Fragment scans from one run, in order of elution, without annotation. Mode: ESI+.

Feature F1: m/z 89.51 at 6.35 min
75.497 | 60
77.999 | 283
87.005 | 1000
87.506 | 25

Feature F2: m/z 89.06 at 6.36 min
77.999 | 274
86.007 | 40
87.005 | 1000

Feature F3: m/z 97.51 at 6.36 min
77.002 | 219
79.055 | 94
86.007 | 1000
88.005 | 39
88.953 | 54
90.948 | 62

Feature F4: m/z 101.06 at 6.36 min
83.050 | 1000
84.090 | 58
89.003 | 394
90.001 | 99
98.008 | 99
101.060 | 506

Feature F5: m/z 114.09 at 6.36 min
79.055 | 61
90.948 | 843
91.002 | 33
91.058 | 45
108.959 | 70
114.092 | 1000

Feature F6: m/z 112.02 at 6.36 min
88.005 | 36
88.953 | 96
89.003 | 1000
98.008 | 289

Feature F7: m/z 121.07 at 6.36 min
91.055 | 245
93.070 | 1000
95.050 | 55
116.113 | 36

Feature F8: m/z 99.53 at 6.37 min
79.000 | 72
79.055 | 59
81.071 | 274
83.086 | 63
86.004 | 32
88.005 | 1000
97.010 | 305

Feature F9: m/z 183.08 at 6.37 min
90.948 | 23
105.034 | 1000
113.964 | 295
131.974 | 61
141.959 | 113
155.975 | 38
159.969 | 51
177.957 | 21
183.081 | 305

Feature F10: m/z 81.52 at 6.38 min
79.019 | 751
79.055 | 1000

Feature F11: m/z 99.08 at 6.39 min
77.999 | 152
79.000 | 56
79.055 | 116
81.071 | 634
87.005 | 535
88.005 | 1000
90.949 | 69
96.010 | 40
97.010 | 279
99.081 | 217

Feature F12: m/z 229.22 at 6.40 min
81.071 | 603
83.086 | 200
85.066 | 49
95.086 | 1000
97.102 | 211
109.102 | 510
111.117 | 79
123.117 | 253
161.860 | 44
205.102 | 43
220.751 | 39

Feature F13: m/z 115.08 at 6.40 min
79.055 | 51
87.045 | 42
90.948 | 43
91.949 | 34
97.029 | 56
97.065 | 1000
97.102 | 41

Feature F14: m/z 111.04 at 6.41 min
79.000 | 47
83.050 | 38
87.005 | 46
88.005 | 1000
91.055 | 39
93.071 | 102
97.010 | 292

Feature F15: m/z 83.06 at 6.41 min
76.052 | 49
80.035 | 98
81.034 | 47
83.061 | 1000

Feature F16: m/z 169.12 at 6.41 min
81.071 | 128
93.070 | 126
95.086 | 160
99.081 | 22
107.086 | 1000
109.065 | 43
109.102 | 176
123.044 | 23
123.080 | 27
123.117 | 260
133.101 | 46
151.112 | 363
169.123 | 125

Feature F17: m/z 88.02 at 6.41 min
77.002 | 196
85.008 | 94
86.007 | 1000
88.022 | 229

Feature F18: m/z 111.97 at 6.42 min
79.997 | 29
83.086 | 23
88.005 | 58
88.953 | 142
89.003 | 1000
98.008 | 339
107.001 | 23
111.969 | 60

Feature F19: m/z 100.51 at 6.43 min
82.074 | 35
83.050 | 818
83.086 | 660
86.004 | 146
89.003 | 1000
95.010 | 32
98.008 | 428

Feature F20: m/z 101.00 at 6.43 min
83.050 | 1000
83.086 | 30
84.090 | 26
89.003 | 476
90.001 | 94
98.008 | 168

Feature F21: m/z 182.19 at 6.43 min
85.102 | 1000
107.004 | 60
113.964 | 105
140.951 | 83

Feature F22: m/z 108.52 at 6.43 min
77.002 | 335
79.055 | 108
80.050 | 40
81.034 | 80
81.071 | 635
85.008 | 83
86.007 | 1000
91.055 | 45

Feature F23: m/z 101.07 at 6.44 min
83.050 | 1000
83.086 | 46
84.090 | 33
89.003 | 298
90.001 | 127
98.008 | 40
101.072 | 228

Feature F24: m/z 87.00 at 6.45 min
82.057 | 668
85.008 | 1000

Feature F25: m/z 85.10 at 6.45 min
84.960 | 1000
85.029 | 249
85.065 | 411

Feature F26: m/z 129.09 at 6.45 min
83.050 | 152
83.086 | 1000
87.081 | 56
93.071 | 75
101.060 | 91
111.081 | 623
118.967 | 152
129.091 | 390

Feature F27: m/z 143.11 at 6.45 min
79.018 | 281
81.070 | 93
83.086 | 561
85.060 | 54
85.066 | 293
90.948 | 68
97.065 | 282
97.102 | 1000
101.071 | 590
101.950 | 306
107.086 | 135
109.851 | 57
111.030 | 53
113.964 | 249
114.966 | 358
118.968 | 96
119.961 | 95
120.965 | 91
125.060 | 58
125.096 | 523
143.107 | 488

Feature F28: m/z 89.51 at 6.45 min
75.497 | 58
77.999 | 275
87.005 | 1000
87.506 | 27

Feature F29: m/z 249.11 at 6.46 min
75.069 | 55
75.949 | 63
79.055 | 63
118.078 | 66
150.067 | 170
161.096 | 1000
187.958 | 79
249.111 | 164

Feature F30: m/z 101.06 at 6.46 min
83.050 | 1000
83.086 | 48
84.089 | 47
89.003 | 278
90.001 | 33
98.008 | 39
101.060 | 546

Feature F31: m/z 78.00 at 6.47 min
75.497 | 1000
77.999 | 316

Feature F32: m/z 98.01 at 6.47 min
77.999 | 211
86.007 | 36
87.005 | 1000
90.948 | 161
96.010 | 101

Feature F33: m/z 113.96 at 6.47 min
79.055 | 68
90.948 | 1000
91.002 | 33
91.058 | 78
96.081 | 59
108.959 | 62

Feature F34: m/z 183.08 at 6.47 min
90.948 | 20
97.969 | 20
105.034 | 1000
113.964 | 276
131.974 | 57
141.959 | 120
155.975 | 41
159.969 | 56
177.956 | 24
183.081 | 321

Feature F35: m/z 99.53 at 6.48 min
79.000 | 51
79.055 | 60
81.071 | 314
83.086 | 129
86.004 | 38
87.005 | 37
88.005 | 1000
97.010 | 353

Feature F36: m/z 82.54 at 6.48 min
75.251 | 131
78.852 | 103
78.946 | 95
80.035 | 1000
82.538 | 157

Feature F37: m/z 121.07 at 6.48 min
79.055 | 31
91.055 | 256
93.070 | 1000
95.050 | 37
105.070 | 48

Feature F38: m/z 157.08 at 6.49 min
79.022 | 141
81.071 | 129
83.050 | 104
83.086 | 282
93.071 | 101
95.086 | 96
97.065 | 142
97.102 | 272
111.081 | 292
111.117 | 131
115.965 | 347
121.101 | 254
126.956 | 264
129.070 | 68
139.112 | 312
157.084 | 1000

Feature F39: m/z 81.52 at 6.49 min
79.019 | 792
79.055 | 1000

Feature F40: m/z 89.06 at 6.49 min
77.999 | 305
86.007 | 44
87.005 | 1000

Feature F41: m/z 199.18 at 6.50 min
83.086 | 237
100.076 | 536
109.899 | 33
111.117 | 658
199.181 | 1000

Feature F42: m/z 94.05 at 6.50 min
80.035 | 726
82.014 | 1000
88.883 | 164

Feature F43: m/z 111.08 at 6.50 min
79.000 | 42
83.050 | 40
87.004 | 64
88.005 | 1000
91.055 | 34
93.070 | 87
97.010 | 320
111.081 | 169

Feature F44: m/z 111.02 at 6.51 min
78.000 | 30
78.999 | 37
87.005 | 58
88.005 | 1000
91.055 | 26
93.071 | 54
97.010 | 355

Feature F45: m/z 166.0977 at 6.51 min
91.869 | 32
91.901 | 32
107.050 | 40
115.964 | 191
124.087 | 1000
125.071 | 79
138.081 | 155
142.967 | 69
151.076 | 35
163.974 | 33
166.097 | 470

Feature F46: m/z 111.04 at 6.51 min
79.000 | 38
83.050 | 21
87.005 | 36
88.005 | 1000
91.055 | 35
93.070 | 70
97.010 | 293

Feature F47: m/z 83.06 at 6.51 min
76.021 | 43
80.035 | 67
83.061 | 1000

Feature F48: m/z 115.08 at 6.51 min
79.055 | 85
90.948 | 79
91.949 | 66
97.028 | 32
97.065 | 1000

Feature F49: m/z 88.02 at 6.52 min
84.869 | 60
85.008 | 257
86.007 | 1000
88.022 | 284

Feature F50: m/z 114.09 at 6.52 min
79.055 | 41
90.948 | 775
91.002 | 16
91.058 | 50
96.081 | 30
108.959 | 39
114.092 | 1000

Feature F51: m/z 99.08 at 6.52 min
77.999 | 128
79.000 | 74
79.055 | 112
81.071 | 569
87.005 | 490
88.005 | 1000
90.948 | 84
97.010 | 321
99.081 | 204

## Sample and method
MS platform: Q Exactive
Preparation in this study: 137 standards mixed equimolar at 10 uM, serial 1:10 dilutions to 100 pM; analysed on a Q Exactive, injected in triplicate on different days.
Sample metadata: run type: standard; material: mixture of 137 standard compounds; dose: 1 nM; method: Q Exactive
Data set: 137 Standarts QE No Background
